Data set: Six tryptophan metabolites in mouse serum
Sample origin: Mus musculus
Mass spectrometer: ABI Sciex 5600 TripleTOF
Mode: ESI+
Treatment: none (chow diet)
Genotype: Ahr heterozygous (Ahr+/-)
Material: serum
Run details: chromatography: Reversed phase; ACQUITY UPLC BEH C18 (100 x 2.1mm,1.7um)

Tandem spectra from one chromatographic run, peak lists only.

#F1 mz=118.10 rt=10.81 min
ProductMz = 58.0646 59.0725 71.9295 72.9362
intensity = 100 31 8 14

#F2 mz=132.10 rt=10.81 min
ProductMz = 73.9357
intensity = 100

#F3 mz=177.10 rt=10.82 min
ProductMz = 65.0374 91.0535 103.0545 121.0282 131.0794 149.0211 151.0558 159.0779 162.1009
intensity = 13 35 21 29 18 100 10 20 7

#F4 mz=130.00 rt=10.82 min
ProductMz = 84.0792
intensity = 100

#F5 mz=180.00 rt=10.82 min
ProductMz = 134.0568 165.0695
intensity = 15 100

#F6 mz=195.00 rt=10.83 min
ProductMz = 55.0502 67.0528 77.0389 79.0525 81.0667 93.0682 121.0274 133.0959 133.1089 135.1139 163.0741 165.0662 177.0899 180.0903
intensity = 82 78 71 32 49 100 30 31 10 21 52 23 72 24

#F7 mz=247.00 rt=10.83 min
ProductMz = 125.1010 149.0909 155.0648 229.1477
intensity = 12 7 14 100

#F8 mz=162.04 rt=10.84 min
ProductMz = 70.0639 72.0425 73.0275 116.0709
intensity = 22 13 100 50

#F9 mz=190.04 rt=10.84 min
ProductMz = 189.0737
intensity = 100

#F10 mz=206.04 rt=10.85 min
ProductMz = 206.1123
intensity = 100

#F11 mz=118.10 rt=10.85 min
ProductMz = 58.0648 59.0717 71.9338 72.9355 89.9357
intensity = 100 33 9 19 8

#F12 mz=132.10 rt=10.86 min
ProductMz = 62.9270 86.0923
intensity = 85 100

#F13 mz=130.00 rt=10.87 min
ProductMz = 84.0431
intensity = 100

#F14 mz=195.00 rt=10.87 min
ProductMz = 59.0145 67.0559 77.0375 79.0502 79.0577 81.0658 91.0577 95.0535 95.0904 115.0540 135.0821 149.1340 152.0626 159.1200 163.0716 165.0683 167.0711 180.0986
intensity = 8 17 18 9 9 19 15 31 10 11 6 38 19 26 100 34 47 49

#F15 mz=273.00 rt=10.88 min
ProductMz = 71.0483 81.0713 91.0543 95.0835 117.0674 119.0843 133.0954 142.0725 143.0902 185.1301 227.1772 243.1268
intensity = 15 12 17 36 20 40 21 49 33 25 14 100

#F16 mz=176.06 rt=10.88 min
ProductMz = 150.0478 176.0587
intensity = 20 100

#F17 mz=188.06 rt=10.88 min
ProductMz = 188.0679
intensity = 100

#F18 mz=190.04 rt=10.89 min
ProductMz = 190.0699 190.1235
intensity = 100 24

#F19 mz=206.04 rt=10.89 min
ProductMz = 73.0293
intensity = 100

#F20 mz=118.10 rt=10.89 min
ProductMz = 55.9340 58.0645 59.0731 71.9281 72.9361 89.9379
intensity = 4 100 33 7 22 7

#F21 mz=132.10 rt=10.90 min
ProductMz = 62.9261 71.9226 72.9341 73.9334 113.9553
intensity = 37 26 27 40 100

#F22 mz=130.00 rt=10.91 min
ProductMz = 84.0834
intensity = 100

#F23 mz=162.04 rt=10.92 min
ProductMz = 70.0628 73.0279 116.0705
intensity = 15 100 100

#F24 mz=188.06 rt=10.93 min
ProductMz = 187.0449
intensity = 100

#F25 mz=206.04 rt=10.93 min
ProductMz = 206.0977
intensity = 100

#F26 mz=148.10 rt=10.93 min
ProductMz = 148.0889 148.1138
intensity = 40 100

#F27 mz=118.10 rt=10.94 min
ProductMz = 55.9328 58.0650 59.0728 71.9273 72.9348 89.9413
intensity = 5 100 32 4 9 9

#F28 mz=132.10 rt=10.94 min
ProductMz = 62.9321 71.9260 72.9327 89.9419 103.9584
intensity = 100 11 22 48 26

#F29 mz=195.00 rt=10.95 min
ProductMz = 51.0216 67.0515 71.0518 79.0535 81.0673 83.0509 83.0844 91.0512 93.0726 121.0657 133.1022 149.1317 149.1429 159.1111 163.0749 165.0655 177.1301 179.0861
intensity = 20 46 24 56 57 38 13 100 54 61 48 17 34 35 89 90 28 37

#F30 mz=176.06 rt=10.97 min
ProductMz = 150.0437 176.0587
intensity = 4 100

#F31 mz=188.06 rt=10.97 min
ProductMz = 56.9421
intensity = 100

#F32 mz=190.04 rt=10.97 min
ProductMz = 176.9077
intensity = 100

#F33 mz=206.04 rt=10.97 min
ProductMz = 73.0279
intensity = 100

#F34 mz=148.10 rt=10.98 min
ProductMz = 130.0333
intensity = 100

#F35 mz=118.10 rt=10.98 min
ProductMz = 58.0643 59.0726 71.9313 72.9357
intensity = 100 26 10 11

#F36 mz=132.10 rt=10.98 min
ProductMz = 62.9310 71.9285 72.9349 90.9792
intensity = 28 15 100 22

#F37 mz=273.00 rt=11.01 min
ProductMz = 81.0706 91.0526 116.0626 121.0987 123.0787 143.0881 147.9906 169.0896 189.0052 231.0309 243.1294 264.1418
intensity = 42 44 50 34 51 37 37 60 42 93 96 100

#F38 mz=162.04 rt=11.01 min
ProductMz = 70.0703 73.0285 92.0608 116.0691 134.0632
intensity = 13 100 4 23 12

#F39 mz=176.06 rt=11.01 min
ProductMz = 102.0477
intensity = 100

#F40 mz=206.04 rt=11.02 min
ProductMz = 206.0925
intensity = 100

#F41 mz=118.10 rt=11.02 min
ProductMz = 58.0642 59.0712 71.9284 72.9359
intensity = 100 24 5 9

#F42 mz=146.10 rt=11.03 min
ProductMz = 100.9559
intensity = 100

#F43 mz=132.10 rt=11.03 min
ProductMz = 62.9279 72.9360 73.9374
intensity = 81 50 100

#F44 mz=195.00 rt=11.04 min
ProductMz = 67.0550 79.0552 81.0687 91.0519 95.0831 105.0337 121.0303 121.0695 121.1033 149.0916 152.0625 159.1169 163.0714 165.0647 177.0870
intensity = 28 24 25 13 7 28 30 23 15 33 25 34 13 40 100

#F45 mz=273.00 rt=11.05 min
ProductMz = 67.0576 79.0557 93.0726 95.0862 105.0731 109.0998 123.0770 129.0757 141.0682 141.0892 145.0976 157.1006 158.1053 188.9964 189.9962 237.1785 252.1318 255.2118
intensity = 15 24 17 18 32 19 30 15 16 21 22 11 11 19 31 21 100 14

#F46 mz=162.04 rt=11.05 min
ProductMz = 70.0611 70.0676 73.0276 116.0706 134.1079 144.0625
intensity = 5 15 100 43 10 14

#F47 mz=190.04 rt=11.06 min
ProductMz = 188.0566
intensity = 100

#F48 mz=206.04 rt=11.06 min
ProductMz = 73.0291 91.0498 150.0244
intensity = 61 100 43

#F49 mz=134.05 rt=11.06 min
ProductMz = 73.0294
intensity = 100

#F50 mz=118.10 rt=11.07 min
ProductMz = 58.0646 59.0728 71.9312 72.9368
intensity = 100 25 5 19

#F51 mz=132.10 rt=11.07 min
ProductMz = 62.9279 71.9257 72.9269 72.9360 73.9357 113.9553
intensity = 100 59 36 60 12 45

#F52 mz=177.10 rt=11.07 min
ProductMz = 65.0421 91.0554 91.0626 121.0298 149.0264 150.0374 177.0990
intensity = 26 31 14 24 100 35 19

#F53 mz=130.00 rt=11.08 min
ProductMz = 77.0353
intensity = 100

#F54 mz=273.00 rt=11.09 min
ProductMz = 55.0553 81.0686 105.0673 113.9624 115.0537 117.0723 131.0874 142.0814 143.0883 145.0952 147.1142 157.1001 159.1157 171.1150 173.1365 213.1626 255.1782 255.2128
intensity = 34 41 48 33 35 52 82 36 59 34 35 43 61 40 40 74 73 100

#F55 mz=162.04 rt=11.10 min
ProductMz = 70.0699 73.0281 116.0717
intensity = 8 100 48

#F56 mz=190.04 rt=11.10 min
ProductMz = 190.0692 190.0834
intensity = 100 50

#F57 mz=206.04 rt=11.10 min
ProductMz = 81.0717
intensity = 100

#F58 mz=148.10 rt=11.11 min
ProductMz = 148.0848
intensity = 100

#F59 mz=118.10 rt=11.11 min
ProductMz = 58.0649 59.0726 71.9297 72.9371
intensity = 100 22 9 18

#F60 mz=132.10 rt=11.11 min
ProductMz = 62.9285 71.9226 71.9277 72.9364 86.0940 89.9386
intensity = 74 60 20 100 55 44

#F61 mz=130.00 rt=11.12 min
ProductMz = 129.0662
intensity = 100

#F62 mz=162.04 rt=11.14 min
ProductMz = 70.0659 73.0274 116.0704 144.0649
intensity = 31 100 48 8

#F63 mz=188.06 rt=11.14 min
ProductMz = 129.8918
intensity = 100

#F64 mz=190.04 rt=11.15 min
ProductMz = 148.9082
intensity = 100

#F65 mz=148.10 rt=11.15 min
ProductMz = 130.0648
intensity = 100

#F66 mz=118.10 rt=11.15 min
ProductMz = 58.0652 59.0723 71.9288 72.9373
intensity = 100 26 4 16

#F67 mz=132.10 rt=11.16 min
ProductMz = 56.9362 61.9295 62.9301 72.9283 72.9385 73.9358 77.0373
intensity = 21 11 87 12 58 100 12

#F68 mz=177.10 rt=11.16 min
ProductMz = 79.0587 91.0536 93.0711 115.0514 119.0801 131.0818 149.0090 149.0227 158.9674 159.0795
intensity = 24 26 39 77 39 46 22 100 45 57

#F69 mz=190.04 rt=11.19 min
ProductMz = 148.8947
intensity = 100

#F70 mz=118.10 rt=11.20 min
ProductMz = 55.9336 58.0650 59.0735 71.9283 72.9356 89.9388
intensity = 7 100 28 5 16 6

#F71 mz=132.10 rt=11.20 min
ProductMz = 51.0246 62.9286 71.9275 72.9367 73.9382 86.0955 90.9074 103.9532
intensity = 41 63 25 100 74 53 27 44

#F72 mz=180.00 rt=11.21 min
ProductMz = 152.0552
intensity = 100

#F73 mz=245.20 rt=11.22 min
ProductMz = 55.0528 57.0717 77.0374 105.0694 119.0834 129.0616 139.0706 156.0915 181.1782 185.1242 196.1310 215.0887 227.1452
intensity = 14 7 32 71 30 21 43 34 56 100 32 27 14

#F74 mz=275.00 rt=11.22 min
ProductMz = 55.0149 55.0545 69.0694 79.0535 83.0841 97.1007 125.0946 126.0210 131.0857 135.1180 171.1005 199.1287 239.1754 257.1701
intensity = 5 14 10 6 7 13 23 7 4 10 37 10 13 100
